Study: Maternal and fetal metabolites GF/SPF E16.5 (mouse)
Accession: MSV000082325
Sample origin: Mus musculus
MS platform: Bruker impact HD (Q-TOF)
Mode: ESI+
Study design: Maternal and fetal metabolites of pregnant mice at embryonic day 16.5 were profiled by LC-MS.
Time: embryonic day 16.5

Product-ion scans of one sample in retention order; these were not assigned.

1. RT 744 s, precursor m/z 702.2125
184.073	100
371.099	86
355.068	74
445.122	45
299.062	34
372.099	27
207.030	25
149.046	24
223.062	23
356.063	22
281.051	22
297.079	17
447.117	17
429.090	15
285.009	15
360.028	15
359.029	13
702.221	13
266.998	13
225.047	12
226.042	12
267.999	12
341.017	12
430.079	11
561.526	11
298.080	10
342.012	10
698.454	10

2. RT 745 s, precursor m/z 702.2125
184.073	100
561.524	16
371.101	14
337.270	13
281.049	13
355.070	12
429.091	12
311.259	11
700.535	11
339.291	11
297.084	11
299.065	9
372.096	9
81.072	9
207.033	8
147.065	8
266.998	7
699.471	7
341.019	7
698.943	7
225.044	6
675.921	6
563.544	6
698.457	6
560.508	5
279.261	5
356.065	5
551.356	5

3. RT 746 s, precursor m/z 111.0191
78.999	100
89.002	54
100.013	32
88.003	30
97.009	30
83.061	23

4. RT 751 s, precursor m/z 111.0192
88.004	100
78.996	30
100.012	23
97.004	21
107.009	12
96.947	11
106.013	11
89.002	10
98.005	8

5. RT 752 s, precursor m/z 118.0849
118.086	100
98.948	5

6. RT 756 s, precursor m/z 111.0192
88.004	100
97.009	78
100.017	55
102.928	40
109.016	38
91.008	28
106.013	26
102.113	25
82.936	21

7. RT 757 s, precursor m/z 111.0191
88.002	100
78.998	66
98.005	23
109.018	19
97.009	14
105.983	14
107.010	11
84.056	10
83.996	8

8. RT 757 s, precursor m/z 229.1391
229.141	100
186.985	14
145.956	13
148.081	12
142.990	10
184.895	10
218.797	9
146.949	9
211.117	6
206.036	6
119.975	5
172.113	4
201.015	4

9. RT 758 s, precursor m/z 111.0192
97.009	100
78.999	45
109.019	28
79.996	20
83.998	18
91.003	18
97.998	18
100.009	18
88.004	15

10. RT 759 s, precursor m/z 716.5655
184.072	100
264.267	37
698.563	17
536.503	14
252.262	7
519.490	6
506.496	5
714.513	5
124.999	5
699.561	5
573.483	4
518.489	4
537.504	4
577.526	4
185.074	4
205.195	3
577.471	3
265.271	3
714.465	3
619.999	3
272.263	3
520.507	3
287.186	2
264.184	2
580.993	2
174.067	2
714.585	2
621.358	2

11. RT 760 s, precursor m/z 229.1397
229.139	100
148.087	19
174.110	11
211.128	10
187.125	9
108.046	8
190.096	8
134.085	7
165.961	7
200.084	6

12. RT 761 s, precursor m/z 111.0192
88.005	100
97.010	77
100.014	52
78.998	48
89.007	31
106.009	19
74.930	17
91.005	16

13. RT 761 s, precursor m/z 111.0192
88.003	100
111.020	55
106.011	53
97.008	44
98.002	36
78.996	29
109.017	23
93.002	19

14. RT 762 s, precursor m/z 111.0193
97.009	100
88.003	46
106.013	43
83.994	36
100.013	28
98.009	23
97.995	16
109.019	12

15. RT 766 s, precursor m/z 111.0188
88.004	100
97.010	76
100.014	61
109.017	35
106.013	32
78.997	22
83.996	22
98.001	20
82.053	19
99.935	19
84.887	15
100.110	13

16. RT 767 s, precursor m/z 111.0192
88.004	100
97.009	54
98.003	26
93.001	21
83.994	15
83.051	13
106.015	13
109.017	13
100.008	10

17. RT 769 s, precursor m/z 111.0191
97.009	100
88.002	86
78.999	44
106.013	38
98.005	33
100.110	31
100.013	24
109.019	23
89.000	16

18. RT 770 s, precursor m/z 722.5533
184.071	100
722.555	94
720.557	29
719.576	10
578.525	8
185.077	6
667.426	5
146.979	5
361.272	4
719.508	4
579.532	4
521.457	3
166.059	3
86.094	3
109.100	3
543.454	3
265.250	2
685.434	2
576.407	2
362.280	2
582.501	2

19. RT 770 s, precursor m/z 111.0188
97.007	100
78.998	89
111.020	62
99.952	42
100.014	42
88.999	35
98.002	31
88.005	29
106.015	19
101.025	14

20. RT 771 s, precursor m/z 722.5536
722.556	100
184.073	83
720.550	35
719.561	11
543.441	7
578.529	6
361.276	6
719.493	5
579.518	4
667.428	3
704.542	3
117.067	3
585.533	3
577.515	3
706.138	3
557.507	3
146.985	3
521.461	2
538.508	2
183.873	2
296.195	2
720.289	2
720.438	2
710.724	2
183.926	2

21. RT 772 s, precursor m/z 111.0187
97.008	100
88.005	90
83.998	34
100.017	30
96.990	20
91.003	16
101.006	16
82.935	12
109.020	12
98.001	12
109.114	9
108.129	7

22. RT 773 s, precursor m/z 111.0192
97.009	100
88.003	78
106.013	22
107.014	14
109.007	13
83.996	12
98.004	12
78.998	11
93.002	11
82.051	10
111.020	10
109.130	8

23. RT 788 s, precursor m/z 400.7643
389.255	100
390.256	74
371.244	70
184.071	69
380.250	38
372.255	31
389.759	25
380.751	22
293.140	17
381.252	16
371.741	14
391.267	13
309.085	12
224.011	11
305.152	11
390.763	10
172.989	9
241.941	9
196.021	8
318.101	8
371.697	8
284.029	8
295.137	8
308.167	8
389.952	8
225.988	7
231.084	7
235.038	7

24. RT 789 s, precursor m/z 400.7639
389.257	100
184.071	59
390.257	36
380.249	33
371.248	33
389.754	28
390.760	23
372.248	20
381.247	17
371.746	14
302.161	13
210.044	12
398.328	11
264.093	11
378.749	11
391.269	10
380.756	9
394.255	8
166.063	8
391.774	8
221.952	7
349.211	7
163.995	7
259.113	7
192.025	7
263.258	7
284.139	7
220.046	6

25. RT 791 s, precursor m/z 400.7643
184.072	100
389.257	53
389.758	43
371.247	33
381.248	26
380.260	24
372.242	17
390.756	15
270.019	13
380.747	13
381.752	13
381.016	10
390.249	10
258.002	9
371.132	9
242.066	9
371.402	9
371.743	9
379.977	9
323.682	8
124.997	8
165.023	8
185.076	8
236.049	7
272.011	7
81.069	7
213.974	7
214.059	7

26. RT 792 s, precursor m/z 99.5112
97.009	100
89.000	43
88.002	29
98.005	21
79.003	16
86.878	11
93.957	10
75.934	7

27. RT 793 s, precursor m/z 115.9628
115.962	100
115.125	15
116.065	9
115.991	5

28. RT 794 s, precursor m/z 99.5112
88.003	100
97.008	72
79.000	30
98.002	23
79.996	15
74.936	10
97.081	5

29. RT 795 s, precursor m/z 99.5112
97.008	100
78.998	57
88.003	51
89.001	48
98.006	24
93.002	12
79.996	10
83.995	8
79.099	8
91.987	6
96.981	5
96.893	5
95.948	3
92.946	3

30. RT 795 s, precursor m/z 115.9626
115.963	100
74.935	11
92.947	10
102.940	7
74.951	5
86.942	4
110.956	3
91.960	3
104.949	1

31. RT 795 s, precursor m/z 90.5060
88.004	100
78.999	27
89.002	7
83.997	6
87.006	5

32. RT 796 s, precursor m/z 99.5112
88.003	100
97.009	50
98.007	28
78.998	23
83.996	16
89.000	16
93.998	9
93.001	8
74.936	8
91.006	7
79.996	7
92.946	6
95.018	5
90.002	5
83.980	4
96.890	4
88.103	3

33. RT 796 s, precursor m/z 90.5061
88.003	100
78.998	29
83.995	6
87.003	5
89.001	4
79.996	3

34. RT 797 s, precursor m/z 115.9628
115.963	100
74.936	13
92.944	11
102.943	7
99.945	4
96.935	4
87.937	3
104.947	3
95.948	3
96.113	2
110.957	2

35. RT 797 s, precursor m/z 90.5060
88.003	100
78.998	38
87.004	11
83.995	8
89.000	7
79.995	3

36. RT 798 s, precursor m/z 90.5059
88.003	100
78.998	34
87.003	21
89.004	8
77.998	7
79.996	3
83.996	3
82.996	2

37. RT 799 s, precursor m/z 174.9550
133.928	100
151.937	45
153.936	20
135.926	18
92.901	10
132.959	9
133.972	8
132.933	7
153.029	7
116.949	7
169.954	6
171.947	6
173.036	5
134.047	5
114.052	5
159.051	5
137.026	4
94.896	4
110.893	4
142.918	4
84.959	3
161.969	3
134.926	3

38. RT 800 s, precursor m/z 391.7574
371.264	100
371.767	56
380.267	45
362.261	21
372.272	21
162.945	15
339.225	12
154.938	9
192.953	9
362.771	9
202.896	9
184.075	8
258.040	8
261.159	8
264.266	8
180.961	7
254.147	7
240.022	6
311.192	6
373.261	6
381.282	6
372.769	5
198.969	5
168.049	5
372.801	5
378.774	5
389.736	5
214.922	5

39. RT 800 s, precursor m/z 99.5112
97.009	100
87.003	79
88.003	76
78.998	56
98.006	32
89.001	25
77.997	22
96.007	19
79.996	18
92.945	11
91.005	10
93.006	9
90.949	9
93.860	7
83.998	6
93.998	6

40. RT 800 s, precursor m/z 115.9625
115.962	100
74.935	18
92.947	16
104.947	7
83.021	6
94.943	5
91.987	4
91.948	4
101.930	4
102.944	3
96.895	2

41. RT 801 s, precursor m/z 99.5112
97.008	100
87.004	72
88.003	58
78.999	28
96.010	18
77.996	16
83.996	14
79.995	13
89.003	13
98.010	11
86.965	9
88.021	8
91.006	7
92.944	6
90.948	6
87.038	5
74.936	4

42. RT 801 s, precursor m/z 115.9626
115.964	100
92.947	39
74.935	19
108.959	16
102.944	13
114.023	8
93.954	7
86.943	7
87.939	7
80.993	6
90.945	6
106.968	5

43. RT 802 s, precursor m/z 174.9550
133.929	100
151.939	55
151.979	12
153.940	10
133.963	9
98.014	8
114.049	7
151.005	7
141.955	7
132.949	6
139.986	6
101.016	6
137.967	6
125.986	5
135.928	5
102.969	5
134.978	5
149.984	5
159.973	5
168.975	5
114.945	5
174.953	5
171.936	5
131.975	5
138.920	5
116.970	4
132.967	4
155.970	4

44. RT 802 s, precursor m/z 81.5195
79.017	100
77.021	3
79.056	3
78.949	3

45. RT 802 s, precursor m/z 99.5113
87.003	100
88.004	83
97.009	64
89.002	42
96.008	39
77.999	26
78.999	17
84.998	9
87.077	7
89.963	7
82.995	7
98.008	6

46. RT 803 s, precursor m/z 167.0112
125.984	100
84.958	75
143.996	37
142.967	6
144.979	5
102.971	4
162.003	4
125.960	3
156.054	3
149.014	2
125.080	2
155.977	2
152.057	2
123.959	2

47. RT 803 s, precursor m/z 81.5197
79.017	100
79.049	3

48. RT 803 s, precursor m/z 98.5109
87.003	100
88.006	31
96.009	24
97.007	17
77.998	9
95.011	8
78.070	7
89.002	6
87.041	5
82.995	5
83.994	5
88.114	4
86.005	4
92.945	4
77.003	3

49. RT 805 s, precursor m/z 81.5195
79.017	100
76.517	10

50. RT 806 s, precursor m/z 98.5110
87.003	100
96.008	39
77.998	35
97.009	21
88.003	16
89.001	7
81.960	6
81.998	6
83.000	4
90.006	4
86.005	3
89.989	3
96.037	2
87.083	2

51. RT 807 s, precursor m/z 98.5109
87.003	100
96.008	52
77.997	32
82.996	26
88.002	18
86.026	6
76.999	6
89.001	6
79.996	5
87.064	5
90.006	5
96.993	5
90.945	4
93.002	4
81.998	3
83.995	3
89.961	3
